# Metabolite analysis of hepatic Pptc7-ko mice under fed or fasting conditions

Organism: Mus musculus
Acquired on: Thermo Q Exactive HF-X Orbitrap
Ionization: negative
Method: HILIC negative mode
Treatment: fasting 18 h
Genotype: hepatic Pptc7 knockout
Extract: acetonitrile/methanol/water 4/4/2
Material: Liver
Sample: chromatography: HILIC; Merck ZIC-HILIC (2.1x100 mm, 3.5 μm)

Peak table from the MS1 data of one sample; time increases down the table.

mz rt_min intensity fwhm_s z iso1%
129.0185 9.77 1.2e6 82 - -
196.0587 9.77 1.2e6 4 1 9
220.0072 9.78 3.3e6 5 - -
112.9871 9.78 8.7e5 7 - -
151.0175 9.79 2.6e6 4 - -
207.0507 9.79 1.9e6 5 1 7
88.0394 9.79 1.4e6 6 - -
135.9702 9.79 9.4e5 13 - -
327.0570 9.79 6.1e5 5 - -
525.6649 9.81 3.7e6 3 2 48
84.9502 9.81 1.9e6 12 - -
290.9451 9.81 1.7e6 13 1 17
524.6564 9.82 2.2e6 3 2 46
123.9012 9.82 1.5e6 7 - -
311.0621 9.82 1.1e6 3 - -
174.0164 9.82 6.8e5 6 - -
512.6571 9.83 2.9e6 3 2 42
184.0584 9.83 1.4e6 5 - -
274.9502 9.83 1.0e6 7 - -
351.0570 9.83 9.7e5 3 - -
253.0021 9.83 8.7e5 6 - -
132.8670 9.83 5.9e5 15 - -
252.0658 9.83 5.6e5 3 - -
131.0454 9.83 5.5e5 6 - -
511.6488 9.84 1.4e6 3 2 46
487.6498 9.85 4.6e6 4 2 46
499.6501 9.85 3.1e6 4 2 47
498.6416 9.85 1.0e6 4 2 46
114.9354 9.85 7.3e5 19 - -
140.9856 9.86 6.5e5 7 - -
260.0024 9.87 8.2e5 6 - -
486.6420 9.88 4.0e6 4 2 44
497.6334 9.88 6.9e5 4 2 36
175.1768 9.89 9.6e5 3 - -
473.6341 9.90 2.7e6 3 2 43
485.6341 9.90 2.4e6 3 2 34
371.0832 9.90 1.8e6 3 1 12
259.1299 9.90 8.4e5 5 - -
116.0245 9.91 1.7e6 12 - -
217.1077 9.91 7.4e5 6 - -
